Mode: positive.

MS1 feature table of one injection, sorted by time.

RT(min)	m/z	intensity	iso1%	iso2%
17.44	565.541	4.8e1	-	-
17.44	601.539	4.2e1	-	-
17.44	764.521	3.9e1	-	-
17.44	589.530	3.4e1	-	-
17.44	747.574	2.6e1	-	-
17.45	630.594	5.1e1	-	-
17.45	686.621	4.6e1	-	-
17.45	571.485	3.5e1	-	-
17.45	652.655	5.0e1	-	-
17.45	551.527	3.9e1	-	-
17.45	217.109	2.9e1	-	-
17.45	102.091	2.4e1	-	-
17.45	494.463	2.3e1	-	-
17.45	543.451	1.7e1	-	-
17.45	766.707	1.2e1	-	-
17.46	690.687	4.7e1	-	-
17.46	600.544	4.2e1	-	-
17.46	570.481	2.6e1	-	-
17.46	691.490	2.0e1	-	-
17.47	577.537	4.7e1	-	-
17.47	615.549	3.8e1	-	-
17.47	313.238	3.8e1	-	-
17.47	572.488	3.8e1	-	-
17.47	631.589	3.4e1	-	-
17.47	339.352	2.5e1	-	-
17.47	505.436	1.6e1	-	-
17.47	476.415	1.4e1	-	-
17.47	571.598	1.3e1	-	-
17.47	479.435	1.0e1	-	-
17.48	621.593	4.7e1	-	-
17.48	750.523	4.4e1	-	-
17.48	504.450	1.7e1	-	-
17.49	560.500	4.5e1	-	-
17.49	401.279	3.8e1	-	-
17.49	273.167	2.7e1	-	-
17.49	469.444	1.3e1	-	-
17.50	688.664	5.1e1	-	-
17.50	534.498	4.5e1	-	-
17.50	685.441	3.6e1	-	-
17.50	265.961	2.6e1	-	-
17.50	629.572	2.4e1	-	-
17.50	493.444	2.3e1	-	-
17.50	484.481	1.6e1	-	-
17.50	565.537	4.7e1	-	-
17.50	764.538	4.5e1	-	-
17.50	633.596	4.3e1	-	-
17.50	742.676	3.0e1	-	-
17.50	487.367	2.4e1	-	-
17.50	627.551	1.9e1	-	-
17.50	491.421	1.7e1	-	-
17.51	401.289	4.7e1	-	-
17.51	313.232	3.7e1	-	-
17.51	751.520	3.2e1	-	-
17.51	523.500	3.0e1	-	-
17.51	641.583	2.7e1	-	-
17.51	518.470	2.5e1	-	-
17.51	103.960	2.5e1	-	-
17.51	732.729	2.5e1	-	-
17.51	371.285	2.3e1	-	-
17.51	722.730	1.8e1	-	-
17.51	393.298	1.4e1	-	-
17.52	567.554	5.0e1	-	-
17.52	589.531	3.8e1	-	-
17.52	585.515	3.5e1	-	-
17.52	617.560	3.4e1	-	-
17.52	665.657	3.1e1	-	-
17.52	521.482	3.0e1	-	-
17.52	671.610	2.4e1	-	-
17.52	102.086	2.3e1	-	-
17.52	717.702	2.3e1	-	-
17.52	643.602	1.7e1	-	-
17.53	508.475	3.5e1	-	-
17.53	557.457	3.0e1	-	-
17.53	466.426	2.1e1	-	-
17.53	391.277	1.8e1	-	-
17.53	516.454	1.4e1	-	-
17.54	546.493	4.4e1	-	-
17.54	510.499	4.2e1	-	-
17.54	443.318	4.2e1	-	-
17.54	649.636	4.0e1	-	-
17.54	551.536	3.7e1	-	-
17.54	702.692	3.3e1	-	-
17.54	525.509	2.9e1	-	-
17.54	675.652	2.7e1	-	-
17.55	716.692	3.6e1	-	-
17.55	571.472	3.2e1	-	-
17.55	535.489	3.1e1	-	-
17.56	644.605	5.2e1	-	-
17.56	526.531	3.6e1	-	-
17.56	556.575	2.8e1	-	-
17.56	625.648	2.6e1	-	-
17.56	493.453	1.5e1	-	-
17.56	490.432	1.5e1	-	-
17.56	770.724	1.1e1	-	-
17.56	548.506	5.2e1	-	-
17.56	703.682	2.0e1	-	-
17.57	579.552	4.7e1	-	-
17.57	577.540	4.3e1	-	-
17.57	651.658	3.6e1	-	-
17.57	561.496	3.6e1	-	-
